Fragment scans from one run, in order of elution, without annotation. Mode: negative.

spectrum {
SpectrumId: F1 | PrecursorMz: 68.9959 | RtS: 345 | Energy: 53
62.3540 → 98
57.5396 → 100
}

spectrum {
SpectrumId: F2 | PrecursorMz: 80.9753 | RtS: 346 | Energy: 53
63.7791 → 78
58.6635 → 81
56.6428 → 100
56.1709 → 79
54.5557 → 76
50.6543 → 79
}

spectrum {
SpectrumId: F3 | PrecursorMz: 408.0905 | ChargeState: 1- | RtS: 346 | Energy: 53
408.0939 → 100
376.8979 → 58
240.0154 → 69
235.8789 → 57
181.7837 → 67
108.1191 → 52
100.8952 → 58
71.9286 → 56
58.0297 → 83
57.0215 → 47
}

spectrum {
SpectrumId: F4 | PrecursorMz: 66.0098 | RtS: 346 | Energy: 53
66.0098 → 100
63.3402 → 1
56.9589 → 1
56.3666 → 1
54.9642 → 1
51.4958 → 1
}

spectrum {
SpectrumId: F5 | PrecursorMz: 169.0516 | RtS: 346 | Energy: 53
98.8747 → 26
91.9897 → 100
83.0140 → 32
65.9168 → 23
61.0454 → 26
}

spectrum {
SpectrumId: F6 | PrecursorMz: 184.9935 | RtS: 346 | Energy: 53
163.0126 → 22
91.9925 → 32
75.1026 → 24
68.9957 → 100
}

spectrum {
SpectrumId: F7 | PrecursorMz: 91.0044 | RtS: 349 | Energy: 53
50.7609 → 100
}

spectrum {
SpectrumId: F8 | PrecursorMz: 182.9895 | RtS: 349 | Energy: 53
112.9869 → 26
68.9958 → 100
}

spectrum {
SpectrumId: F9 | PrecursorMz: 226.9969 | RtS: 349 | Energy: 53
225.1111 → 99
149.0499 → 82
118.9193 → 100
93.1139 → 86
59.0139 → 94
}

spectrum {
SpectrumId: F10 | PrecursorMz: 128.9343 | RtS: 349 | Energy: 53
91.9935 → 100
91.9873 → 47
84.9438 → 69
62.0022 → 26
}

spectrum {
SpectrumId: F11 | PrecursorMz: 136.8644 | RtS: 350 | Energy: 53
136.8643 → 100
104.3128 → 80
91.9910 → 81
76.6353 → 57
62.7265 → 58
60.9263 → 60
51.6087 → 57
}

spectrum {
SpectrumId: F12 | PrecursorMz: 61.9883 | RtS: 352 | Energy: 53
61.9884 → 100
}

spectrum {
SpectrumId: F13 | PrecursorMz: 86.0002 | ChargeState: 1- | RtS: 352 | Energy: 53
86.0002 → 100
83.7712 → 10
}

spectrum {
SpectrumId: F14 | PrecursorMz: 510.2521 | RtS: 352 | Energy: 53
510.2547 → 77
80.9656 → 16
79.9578 → 100
59.0644 → 9
}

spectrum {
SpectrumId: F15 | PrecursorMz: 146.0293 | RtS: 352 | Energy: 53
132.3161 → 87
107.0868 → 87
91.9902 → 100
89.1449 → 74
87.7106 → 84
86.7710 → 77
85.3373 → 80
81.4884 → 81
69.8562 → 84
65.1186 → 82
}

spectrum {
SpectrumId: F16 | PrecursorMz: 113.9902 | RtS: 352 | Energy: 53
91.9892 → 94
77.9766 → 65
69.9993 → 70
68.9959 → 100
55.9828 → 52
54.0176 → 51
}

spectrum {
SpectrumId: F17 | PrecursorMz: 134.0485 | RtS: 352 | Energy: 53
134.0487 → 100
91.9898 → 75
77.0282 → 35
66.9997 → 37
}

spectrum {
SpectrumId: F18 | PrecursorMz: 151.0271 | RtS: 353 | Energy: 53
91.9913 → 100
74.0626 → 46
67.2650 → 48
50.0972 → 43
}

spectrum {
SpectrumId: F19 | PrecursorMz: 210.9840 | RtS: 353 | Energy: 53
166.4225 → 48
162.0001 → 42
112.2512 → 50
108.8096 → 51
103.5245 → 49
97.5935 → 45
95.2858 → 44
91.9912 → 100
88.4945 → 42
65.0123 → 43
56.1031 → 35
}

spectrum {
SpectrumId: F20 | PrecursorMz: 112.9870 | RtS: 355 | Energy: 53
112.9872 → 4
68.9958 → 100
}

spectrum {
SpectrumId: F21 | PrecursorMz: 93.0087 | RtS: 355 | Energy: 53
93.0103 → 100
65.9988 → 47
65.0148 → 74
52.9977 → 38
}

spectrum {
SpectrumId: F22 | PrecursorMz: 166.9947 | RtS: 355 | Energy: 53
101.5651 → 33
96.4980 → 36
73.2694 → 32
73.2563 → 30
68.9958 → 100
}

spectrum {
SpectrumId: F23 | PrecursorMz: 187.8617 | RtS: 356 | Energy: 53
158.1674 → 33
141.8703 → 47
101.0920 → 33
61.9883 → 100
52.0188 → 23
}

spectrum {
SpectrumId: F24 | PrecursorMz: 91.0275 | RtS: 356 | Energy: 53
73.1682 → 94
72.2038 → 100
69.1852 → 92
62.3679 → 85
54.1070 → 83
52.8282 → 74
}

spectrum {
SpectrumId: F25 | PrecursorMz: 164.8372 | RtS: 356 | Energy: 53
91.9929 → 100
73.8984 → 72
65.9986 → 73
61.0008 → 57
}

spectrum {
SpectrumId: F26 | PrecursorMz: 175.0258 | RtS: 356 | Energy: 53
168.8918 → 75
115.0051 → 83
91.9928 → 100
}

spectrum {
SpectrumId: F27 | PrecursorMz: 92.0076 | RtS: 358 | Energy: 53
88.4076 → 86
85.3574 → 100
85.2397 → 96
84.7466 → 87
83.6431 → 95
72.4507 → 94
}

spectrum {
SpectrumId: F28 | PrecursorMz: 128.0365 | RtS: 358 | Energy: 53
128.0370 → 100
100.2620 → 13
91.9922 → 62
89.0773 → 14
79.4463 → 15
78.1472 → 12
65.7350 → 13
57.1251 → 13
}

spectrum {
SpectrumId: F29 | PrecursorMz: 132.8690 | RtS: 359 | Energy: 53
132.8693 → 100
115.0051 → 44
112.9871 → 24
91.9894 → 32
71.0140 → 36
68.9959 → 100
}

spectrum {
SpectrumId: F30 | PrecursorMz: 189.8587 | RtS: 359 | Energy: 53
161.8775 → 28
143.8664 → 59
106.0918 → 20
103.9370 → 19
101.9496 → 21
77.0296 → 20
61.9883 → 100
61.0785 → 18
}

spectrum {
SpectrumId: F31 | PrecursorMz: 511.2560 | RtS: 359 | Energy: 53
511.2571 → 81
158.8505 → 10
80.9656 → 22
79.9577 → 100
}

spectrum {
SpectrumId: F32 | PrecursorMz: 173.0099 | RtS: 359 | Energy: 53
160.0468 → 67
91.9911 → 100
84.8347 → 60
70.2902 → 54
63.0124 → 54
}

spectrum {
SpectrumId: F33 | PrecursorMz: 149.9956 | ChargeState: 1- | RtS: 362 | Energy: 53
149.9958 → 100
106.0063 → 48
92.0375 → 23
91.9942 → 31
91.9890 → 32
}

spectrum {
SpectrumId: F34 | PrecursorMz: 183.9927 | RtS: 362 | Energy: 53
113.9904 → 17
112.9872 → 9
73.8762 → 4
69.9992 → 52
68.9958 → 100
67.0227 → 4
60.9831 → 4
}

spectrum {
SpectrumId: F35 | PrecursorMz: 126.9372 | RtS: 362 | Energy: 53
91.9905 → 17
82.9466 → 100
74.9750 → 7
}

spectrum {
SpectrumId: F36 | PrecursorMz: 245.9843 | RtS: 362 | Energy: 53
169.4682 → 9
77.9554 → 9
66.7450 → 7
61.9884 → 100
61.4595 → 8
57.4627 → 8
}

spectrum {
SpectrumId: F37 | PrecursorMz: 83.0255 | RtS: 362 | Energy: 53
83.0256 → 100
79.5190 → 14
75.3867 → 13
72.6856 → 13
51.3934 → 11
}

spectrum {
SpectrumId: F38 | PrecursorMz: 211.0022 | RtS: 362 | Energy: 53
186.9372 → 54
91.9904 → 100
87.9372 → 35
80.9657 → 58
78.0772 → 37
68.9961 → 40
64.0657 → 35
}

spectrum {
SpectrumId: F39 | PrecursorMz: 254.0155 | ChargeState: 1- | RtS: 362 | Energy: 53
212.9308 → 11
154.1286 → 11
143.0168 → 11
61.9883 → 100
}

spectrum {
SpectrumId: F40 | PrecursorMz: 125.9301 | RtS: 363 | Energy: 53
51.5066 → 100
}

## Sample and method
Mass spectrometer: Thermo Q Exactive Orbitrap
Run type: pooled QC
Sample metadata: material: Duodenum; treatment group: Quality Control; chromatography: HILIC; Merck SeQuant ZIC-HILIC (150 x 2.1 mm, 5 µm); sample source: Quality Control
Data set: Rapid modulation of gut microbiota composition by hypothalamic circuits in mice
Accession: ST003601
